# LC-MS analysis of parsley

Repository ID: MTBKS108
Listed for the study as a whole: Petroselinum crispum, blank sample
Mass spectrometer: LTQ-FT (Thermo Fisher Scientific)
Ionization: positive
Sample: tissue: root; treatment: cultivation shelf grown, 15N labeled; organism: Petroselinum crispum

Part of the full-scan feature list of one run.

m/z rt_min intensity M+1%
623.1820 31.38 1.6e4 -
411.1339 31.45 1.1e5 16
464.1753 31.53 2.3e4 -
465.1738 31.53 2.3e4 -
491.1616 31.53 1.3e4 -
583.1642 31.61 6.9e4 24
582.1653 31.61 6.3e4 -
565.1390 31.61 5.3e4 23
974.2905 31.61 3.1e4 -
547.1283 31.61 1.9e4 -
389.1069 31.61 1.5e4 -
819.2794 31.61 1.2e4 -
626.1944 31.61 1.1e4 -
505.1392 31.66 1.4e4 -
481.1505 31.71 8.0e4 17
463.1962 31.71 1.5e4 -
480.1531 31.71 1.1e4 -
695.2367 31.77 1.6e4 -
487.1979 31.86 7.1e4 22
486.2013 31.86 1.7e4 -
367.1049 31.94 2.0e4 -
441.2007 31.94 2.0e4 -
436.3414 32.02 1.7e4 29
393.1337 32.09 2.7e4 -
366.2119 32.09 1.4e4 -
367.2092 32.09 1.2e4 -
392.2275 32.15 3.0e4 16
431.1803 32.15 1.4e4 -
364.1963 32.15 1.1e4 -
531.1698 32.22 1.6e4 -
665.2320 32.29 3.4e4 -
520.1650 32.29 2.7e4 -
441.2003 32.29 2.1e4 -
957.4204 32.29 1.7e4 -
442.1910 32.43 4.9e4 -
443.1886 32.43 4.5e4 -
339.0916 32.43 3.8e4 -
471.2059 32.43 2.2e4 -
487.1583 32.52 4.2e4 -
418.1262 32.52 3.6e4 -
355.1284 32.52 2.9e4 26
459.2248 32.61 1.3e4 -
843.0971 32.61 1.1e4 -
287.0811 32.68 2.8e4 -
321.0813 32.68 1.5e4 -
623.2291 32.76 1.6e4 -
480.1703 32.82 7.0e4 -
481.1671 32.82 6.5e4 -
309.1623 32.82 5.3e4 -
299.1745 32.82 4.5e4 -
647.2756 32.82 2.3e4 -
485.1257 32.82 2.0e4 -
499.1751 32.82 1.8e4 -
501.0993 32.82 1.8e4 -
525.2184 32.82 1.3e4 -
508.2007 32.82 1.2e4 -
795.1370 32.82 1.2e4 -
886.3572 32.89 8.2e4 72
885.8587 32.89 4.2e4 -
326.1441 32.89 4.0e4 -
327.1404 32.89 3.4e4 -
354.1755 32.89 1.4e4 -
331.0996 32.89 1.4e4 -
451.1943 32.95 2.4e4 -
863.2285 32.95 1.8e4 -
521.1861 32.95 1.5e4 -
503.2119 32.95 1.3e4 -
471.2241 33.11 2.9e4 -
497.1395 33.11 2.5e4 -
277.1042 33.11 2.3e4 -
291.1070 33.19 2.6e4 -
482.1707 33.19 1.6e4 -
463.1439 33.19 1.5e4 -
575.1959 33.24 1.3e5 27
515.1998 33.24 5.3e4 -
611.2305 33.24 3.2e4 -
610.2332 33.24 3.0e4 -
669.2280 33.29 1.4e5 34
811.2364 33.29 2.3e4 -
450.1966 33.29 2.2e4 -
639.2544 33.35 4.9e4 -
559.1859 33.35 2.3e4 -
405.1017 33.35 1.6e4 -
569.2486 33.39 4.3e4 29
623.1756 33.39 2.3e4 -
402.1419 33.45 1.8e4 -
685.1994 33.52 8.6e4 -
799.2899 33.52 6.6e4 38
537.1850 33.52 5.0e4 -
403.1376 33.52 1.8e4 -
293.1542 33.52 1.6e4 -
863.2114 33.52 1.3e4 -
617.2514 33.58 1.1e4 -
413.1746 33.65 7.3e4 -
594.1922 33.65 4.9e4 -
561.2049 33.65 2.6e4 -
519.2120 33.65 2.6e4 -
962.2433 33.65 2.0e4 -
747.0868 33.65 1.8e4 -
563.8365 33.65 1.3e4 -
819.2598 33.71 6.1e4 -
597.3668 33.71 4.0e4 36
689.3272 33.71 3.7e4 -
735.3320 33.71 3.4e4 -
206.0940 33.71 3.3e4 -
611.1851 33.71 3.1e4 -
517.7178 33.71 2.9e4 -
531.2314 33.71 2.9e4 -
248.1175 33.71 2.7e4 -
967.4144 33.71 2.4e4 -
614.7407 33.71 2.1e4 -
516.9731 33.71 2.1e4 -
562.9526 33.71 2.0e4 -
673.2183 33.71 1.8e4 -
677.0191 33.71 1.7e4 -
755.2659 33.71 1.7e4 -
1122.3675 33.71 1.5e4 -
560.3233 33.71 1.5e4 -
613.6890 33.71 1.2e4 -
657.2629 33.79 9.5e4 -
651.2895 33.79 6.6e4 -
470.0263 33.79 1.5e4 -
518.0917 33.79 1.2e4 -
639.2126 33.79 1.1e4 -
419.1189 33.86 1.2e4 -
355.1289 33.94 2.1e4 -
529.2465 33.94 2.0e4 -
546.0645 33.94 1.9e4 -
448.1537 33.94 1.5e4 -
389.1067 34.01 9.7e4 18
613.1755 34.01 8.4e4 30
353.0862 34.01 3.5e4 -
779.3155 34.01 2.4e4 -
835.2420 34.01 1.8e4 -
406.1336 34.08 5.1e4 -
407.1312 34.08 4.5e4 -
687.2343 34.08 2.8e4 -
265.1432 34.08 1.8e4 -
445.2054 34.08 1.8e4 -
427.1974 34.08 1.7e4 -
853.2716 34.08 1.6e4 -
462.2316 34.08 1.2e4 -
575.2547 34.08 1.1e4 -
255.0627 34.13 1.0e5 13
436.3417 34.13 1.7e4 -
984.3406 34.13 1.5e4 -
750.2055 34.13 1.1e4 -
321.0813 34.18 4.7e4 -
590.7633 34.18 3.0e4 -
287.0785 34.18 2.6e4 -
577.1878 34.18 2.2e4 -
492.2073 34.18 2.1e4 -
880.2783 34.18 1.9e4 -
590.5160 34.18 1.8e4 115
515.2317 34.18 1.7e4 -
339.0916 34.25 1.2e5 -
447.1492 34.25 6.6e4 -
893.2904 34.25 5.2e4 46
911.3159 34.25 4.3e4 36
910.3196 34.25 3.3e4 -
485.1038 34.25 2.3e4 -
469.1309 34.25 2.1e4 -
832.3476 34.25 1.7e4 -
429.1375 34.25 1.5e4 -
508.2015 34.25 1.5e4 -
547.0753 34.25 1.4e4 -
402.1751 34.25 1.2e4 -
483.2025 34.25 1.1e4 -
587.2110 34.30 1.5e4 -
586.2098 34.30 1.2e4 -
359.1332 34.33 1.2e5 18
313.0915 34.33 4.2e4 16
477.1806 34.33 1.7e4 -
540.2096 34.33 1.6e4 -
363.1201 34.33 1.6e4 -
485.1613 34.33 1.5e4 -
295.1025 34.33 1.1e4 -
386.2015 34.36 7.5e4 -
387.1983 34.36 6.6e4 21
394.2427 34.36 2.0e4 -
367.2092 34.36 2.0e4 -
366.2119 34.36 2.0e4 -
487.1660 34.36 1.9e4 -
521.1815 34.36 1.6e4 -
414.2326 34.36 1.6e4 -
755.3706 34.36 1.2e4 -
422.0872 34.36 1.1e4 -
437.1782 34.43 3.4e4 -
651.2484 34.43 2.5e4 -
479.1986 34.43 1.1e4 -
483.1616 34.49 5.0e4 -
436.1809 34.49 3.5e4 -
682.2543 34.55 1.5e5 -
647.2175 34.55 3.1e4 27
703.1814 34.55 1.9e4 -
719.1488 34.55 1.7e4 -
331.1016 34.55 1.3e4 -
544.1983 34.55 1.2e4 -
1106.7223 34.60 5.4e4 -
1106.4687 34.60 5.2e4 -
545.1990 34.60 1.1e4 -
623.1558 34.65 1.8e4 -
618.2031 34.65 1.5e4 -
571.1981 34.65 1.4e4 -
485.2083 34.65 1.1e4 -
323.1750 34.65 1.1e4 -
729.2212 34.72 2.2e4 -
567.1698 34.72 1.5e4 -
323.0731 34.72 1.3e4 -
629.2154 34.83 2.1e4 -
711.1893 34.83 1.6e4 -
518.0344 34.83 1.1e4 -
531.2064 34.89 6.8e4 25
566.2441 34.89 3.2e4 -
567.2423 34.89 2.2e4 -
843.0926 34.89 1.6e4 -
562.9508 34.89 1.6e4 -
519.1886 34.93 8.2e4 26
269.1407 34.93 6.1e4 15
325.1485 34.93 3.7e4 -
657.2434 34.93 3.3e4 32
619.2010 34.93 1.6e4 -
1124.1037 34.93 1.2e4 -
343.1385 34.97 5.6e4 -
356.1621 34.97 5.3e4 -
318.1179 34.97 4.5e4 -
505.1912 34.97 4.3e4 -
319.1144 34.97 3.6e4 -
1023.3946 34.97 2.2e4 -
346.1491 34.97 1.8e4 -
325.1131 34.97 1.7e4 -
251.1304 34.97 1.6e4 -
611.1620 34.97 1.3e4 -
728.2958 35.01 2.1e4 -
431.1808 35.01 1.6e4 -
487.1651 35.01 1.4e4 -
967.4310 35.01 1.2e4 -
738.1542 35.01 1.1e4 -
387.0915 35.08 3.0e4 -
721.1625 35.14 6.3e4 33
705.1980 35.14 4.7e4 35
689.2267 35.14 3.4e4 -
720.1581 35.14 2.5e4 -
712.2982 35.14 1.7e4 -
353.0989 35.14 1.2e4 -
325.1904 35.21 3.1e4 -
479.1953 35.21 2.5e4 -
367.1312 35.27 3.3e4 -
445.2049 35.27 1.2e4 -
750.2039 35.33 1.3e4 -
772.0951 35.33 1.2e4 -
444.2057 35.33 1.1e4 -
481.2124 35.37 7.4e4 24
503.2874 35.37 3.7e4 -
680.2359 35.37 1.6e4 -
663.2112 35.37 1.2e4 -
683.2527 35.40 1.2e5 -
682.2542 35.40 1.0e5 -
697.2310 35.40 6.9e4 -
660.2882 35.40 5.8e4 65
659.7898 35.40 2.1e4 -
681.2391 35.40 1.8e4 -
732.2677 35.40 1.4e4 -
703.1790 35.40 1.4e4 -
843.0966 35.40 1.3e4 -
433.1389 35.45 5.1e4 17
297.1224 35.45 1.9e4 -
962.2477 35.45 1.5e4 -
473.1769 35.45 1.5e4 -
339.1693 35.53 3.8e4 21
771.2747 35.53 3.2e4 -
719.1467 35.53 2.1e4 -
503.1767 35.53 1.5e4 -
399.1641 35.60 4.9e4 -
743.2026 35.60 4.5e4 -
434.2013 35.60 2.8e4 -
698.2357 35.60 2.2e4 -
435.1999 35.60 2.2e4 -
439.1563 35.60 2.0e4 -
295.1025 35.60 1.8e4 -
312.1652 35.60 1.8e4 -
455.1310 35.60 1.3e4 -
313.1612 35.60 1.3e4 -
398.2015 35.66 1.1e5 -
399.1989 35.66 1.0e5 19
423.1938 35.66 2.8e4 -
426.2331 35.66 2.7e4 -
403.1569 35.66 1.7e4 -
419.1307 35.66 1.3e4 -
457.1895 35.66 1.3e4 -
434.0860 35.66 1.3e4 -
561.1956 35.66 1.1e4 -
363.1643 35.74 3.2e4 -
380.1908 35.74 1.2e4 -
567.1696 35.80 1.4e4 -
497.1084 35.80 1.2e4 -
559.3047 35.89 6.2e4 -
471.2431 35.97 8.3e4 24
481.1354 35.97 1.5e4 -
614.7388 35.97 1.2e4 -
579.1626 35.97 1.1e4 -
477.1737 36.05 1.2e5 -
476.1757 36.05 1.2e5 -
502.2492 36.05 4.7e4 -
417.1022 36.05 3.8e4 -
803.2741 36.05 3.3e4 35
459.1495 36.05 2.5e4 -
435.1281 36.05 2.4e4 -
434.1283 36.05 1.9e4 -
839.1699 36.05 1.8e4 -
962.2376 36.05 1.6e4 -
961.3872 36.05 1.4e4 -
1120.6073 36.05 1.3e4 -
661.1964 36.12 9.5e4 32
802.2763 36.12 2.7e4 -
339.0919 36.12 1.9e4 -
696.2341 36.12 1.9e4 -
553.0868 36.12 1.6e4 -
401.1070 36.12 1.5e4 -
560.3229 36.12 1.3e4 -
481.2269 36.12 1.3e4 -
415.0818 36.12 1.1e4 -
551.1747 36.12 1.1e4 -
344.1336 36.19 1.4e5 -
345.1300 36.19 1.1e5 15
665.2285 36.19 1.0e5 30
754.2769 36.19 2.5e4 -
372.1649 36.19 2.3e4 -
327.1076 36.19 2.1e4 -
737.2485 36.19 1.9e4 -
719.2384 36.19 1.7e4 -
380.0180 36.19 1.6e4 -
457.1458 36.19 1.4e4 -
349.0896 36.19 1.3e4 -
632.2190 36.19 1.2e4 -
388.1596 36.19 1.2e4 -
1124.1103 36.19 1.1e4 -
1120.6241 36.19 1.1e4 -
769.2543 36.23 7.0e4 28
768.2552 36.23 5.5e4 -
683.2542 36.23 3.7e4 -
411.1128 36.23 2.9e4 -
365.0628 36.23 1.9e4 -
671.2316 36.23 1.9e4 -
670.2318 36.23 1.9e4 -
828.3532 36.23 1.3e4 -
425.0918 36.29 2.7e4 -
516.1952 36.29 2.6e4 -
761.2476 36.29 1.8e4 -
633.2189 36.29 1.8e4 -
597.1819 36.29 1.6e4 -
453.1394 36.29 1.4e4 -
571.1653 36.29 1.2e4 -
517.1936 36.34 2.7e4 -
479.1379 36.34 2.2e4 -
547.2431 36.42 7.1e4 21
478.1751 36.42 4.9e4 -
507.2064 36.42 1.7e4 -
967.4194 36.42 1.2e4 -
489.1856 36.51 7.8e4 -
531.1750 36.51 3.8e4 -
327.1323 36.51 1.7e4 -
679.2424 36.59 4.9e4 60
663.2095 36.59 2.9e4 -
735.2774 36.59 2.6e4 -
684.2701 36.59 1.8e4 -
685.2719 36.59 1.8e4 -
535.1790 36.59 1.4e4 -
487.1637 36.59 1.3e4 -
727.2056 36.67 1.1e5 38
673.2180 36.67 1.2e4 -
770.2693 36.74 1.6e5 -
591.1904 36.74 9.6e4 29
411.1121 36.74 4.9e4 18
807.1622 36.74 3.1e4 -
806.1544 36.74 2.2e4 -
467.1739 36.74 1.2e4 -
577.1526 36.80 2.1e4 -
433.1708 36.80 1.7e4 -
775.2247 36.80 1.6e4 -
843.0971 36.80 1.3e4 -
355.1010 36.86 1.8e4 -
380.1913 36.92 1.4e4 -
623.2312 36.92 1.4e4 -
363.1646 36.92 1.2e4 -
545.1710 36.98 3.3e4 -
507.1559 36.98 2.2e4 -
472.2167 36.98 1.7e4 -
247.0963 36.98 1.6e4 -
469.1907 37.07 2.7e4 -
480.2431 37.07 2.1e4 -
519.2112 37.07 1.8e4 -
465.1115 37.14 5.0e4 -
481.2410 37.14 1.6e4 -
493.2067 37.14 1.5e4 -
538.2131 37.14 1.4e4 -
539.2108 37.14 1.4e4 -
769.2537 37.20 1.2e5 -
667.2958 37.20 1.2e5 63
751.2281 37.20 1.1e5 34
